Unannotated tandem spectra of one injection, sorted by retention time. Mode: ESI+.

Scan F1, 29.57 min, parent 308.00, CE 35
280.07 100
244.06 87
265.95 51
202.06 27
245.06 11
209.08 9
174.96 9
208.09 8
180.02 4
238.05 3
216.10 2
222.96 2

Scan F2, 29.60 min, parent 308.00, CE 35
280.00 100
244.06 93
265.94 52
202.08 31
245.04 13
175.05 9
209.12 9
208.08 8
180.14 3
238.10 3
216.06 2
222.95 2

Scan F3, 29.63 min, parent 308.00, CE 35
280.01 100
244.06 90
265.94 53
202.07 28
245.09 13
209.09 9
175.00 8
208.08 7
180.20 3
238.04 3
216.14 2

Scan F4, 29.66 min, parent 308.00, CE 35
280.02 100
244.06 88
265.93 54
202.08 29
245.06 11
209.09 10
175.03 9
208.06 8
180.09 4
238.09 3
222.92 2

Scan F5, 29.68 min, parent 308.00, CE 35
280.03 100
244.07 88
266.03 50
202.06 29
245.07 12
209.18 10
175.01 8
208.09 7
180.10 3
237.99 3
223.07 2
216.04 2

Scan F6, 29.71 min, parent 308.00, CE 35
280.00 100
244.05 92
265.96 57
201.99 31
245.17 12
209.11 10
174.99 8
208.09 7
238.07 4
180.15 3
216.07 2
222.96 2

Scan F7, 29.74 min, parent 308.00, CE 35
280.02 100
244.09 86
265.95 54
201.98 30
245.12 12
175.07 9
209.09 9
208.08 7
238.03 3
180.13 3
222.94 2
216.14 2

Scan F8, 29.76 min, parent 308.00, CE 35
280.02 100
244.08 90
265.95 52
202.00 29
245.14 12
209.06 10
175.05 9
208.12 7
180.07 3
238.06 3
216.05 2
222.95 2

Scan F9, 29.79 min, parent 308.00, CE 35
280.02 100
244.04 91
265.95 54
202.08 30
245.07 13
174.94 9
209.16 9
208.08 7
180.09 4
238.00 3
222.97 2

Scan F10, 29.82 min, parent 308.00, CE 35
280.01 100
244.07 87
265.91 54
201.95 29
245.11 12
209.13 10
208.09 9
174.93 9
180.06 4
238.01 3
223.04 2
216.17 2

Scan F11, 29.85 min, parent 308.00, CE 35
280.02 100
244.07 88
265.89 54
201.95 27
245.13 12
174.96 9
209.18 8
208.12 7
180.13 3
237.93 3
216.02 2
223.04 2

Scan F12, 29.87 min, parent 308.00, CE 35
279.99 100
244.07 92
265.92 55
201.99 30
245.08 12
209.09 9
175.08 8
208.10 7
180.13 3
238.03 3
216.13 3
223.00 2

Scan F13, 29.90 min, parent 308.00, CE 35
279.99 100
244.06 86
265.95 53
202.08 27
245.08 15
209.09 9
175.06 9
208.16 8
180.04 3
237.97 3
223.02 2

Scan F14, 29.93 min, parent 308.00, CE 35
280.01 100
244.04 88
265.97 55
202.01 27
245.06 11
209.09 9
175.13 8
208.04 7
180.12 3
238.07 3
216.03 2
222.94 2

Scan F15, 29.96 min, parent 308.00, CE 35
280.02 100
244.07 90
265.94 55
202.07 28
245.13 12
208.08 9
175.00 9
209.17 8
238.01 3
180.16 3
216.11 3
223.04 2

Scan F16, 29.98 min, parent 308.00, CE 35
280.00 100
244.03 87
266.00 54
201.97 29
245.13 12
209.11 9
175.04 8
208.12 7
180.12 3
238.03 3
223.07 2

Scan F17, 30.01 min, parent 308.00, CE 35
280.03 100
244.06 88
265.95 52
201.99 30
245.08 12
209.07 9
175.02 9
208.08 8
180.21 3
238.02 3
223.03 2
216.18 2

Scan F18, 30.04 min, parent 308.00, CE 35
280.01 100
244.04 91
265.95 52
202.09 26
245.05 12
175.03 9
209.12 9
208.09 7
180.11 4
238.03 3
215.99 3
223.05 3

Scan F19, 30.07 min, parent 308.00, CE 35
280.02 100
244.06 89
265.95 52
202.06 29
245.12 11
209.07 10
175.04 9
208.06 8
180.09 4
238.04 3
216.17 2
223.02 2

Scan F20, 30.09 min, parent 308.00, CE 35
280.01 100
244.08 89
265.95 54
201.99 29
245.10 13
175.02 9
209.09 9
208.10 8
180.14 4
238.00 3
216.10 3
223.04 2

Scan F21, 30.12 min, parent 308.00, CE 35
280.01 100
244.07 88
265.96 54
202.07 27
245.06 14
174.96 9
209.07 9
208.07 7
180.11 3
238.02 3
222.90 3
216.09 2

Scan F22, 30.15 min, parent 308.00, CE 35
280.01 100
244.05 89
265.92 53
202.00 28
245.06 12
209.19 10
174.97 9
208.11 7
180.07 4
237.96 3
223.01 3
216.07 2

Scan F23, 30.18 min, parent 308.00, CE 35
280.01 100
244.08 86
265.94 53
201.99 29
245.07 13
209.08 9
175.01 9
208.09 7
180.10 3
238.06 3
216.01 2

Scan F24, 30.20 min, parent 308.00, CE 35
279.99 100
244.07 89
265.95 52
202.01 28
245.06 12
209.15 9
175.05 9
208.10 8
180.07 4
238.08 3
216.02 2
223.04 2

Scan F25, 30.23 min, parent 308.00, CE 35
280.01 100
244.04 89
265.95 55
202.09 30
245.11 13
209.07 10
175.06 9
208.09 7
180.17 3
238.02 3
222.91 2

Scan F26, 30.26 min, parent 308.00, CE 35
280.03 100
244.04 89
265.97 54
202.01 29
245.04 14
175.07 9
209.15 9
208.09 8
238.04 4
180.07 3
216.04 3
223.04 2

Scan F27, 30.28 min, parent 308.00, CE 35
280.01 100
244.06 86
266.06 48
202.08 27
245.06 12
209.16 10
175.08 8
208.07 7
180.18 3
238.03 2
216.10 2

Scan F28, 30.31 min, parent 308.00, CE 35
280.00 100
244.03 91
265.95 55
202.00 29
245.07 11
174.99 9
209.11 9
208.10 8
180.13 3
238.04 3
216.12 3
223.09 2

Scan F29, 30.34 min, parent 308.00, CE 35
280.00 100
244.07 90
265.95 51
202.01 28
245.07 13
209.09 10
175.08 9
208.10 8
180.08 3
238.04 3
216.12 2
222.92 2

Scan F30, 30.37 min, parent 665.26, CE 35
647.27 100
563.26 89
363.12 76
319.17 74
605.32 70
317.12 68
347.13 60
493.22 60
603.27 34
401.22 31
421.14 31
648.28 31
375.10 31
549.21 30
619.34 24
521.29 23
577.35 20
503.26 20

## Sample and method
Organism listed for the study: Jatropha curcas
Acquired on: LTQ-FT (Thermo Fisher Scientific)
Sample: isolate: KDRI2022_MSR1_SSP003; organism: Jatropha curcas; tissue: leaf
Data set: Jatropha curcas leaf metabolite analysis
Accession: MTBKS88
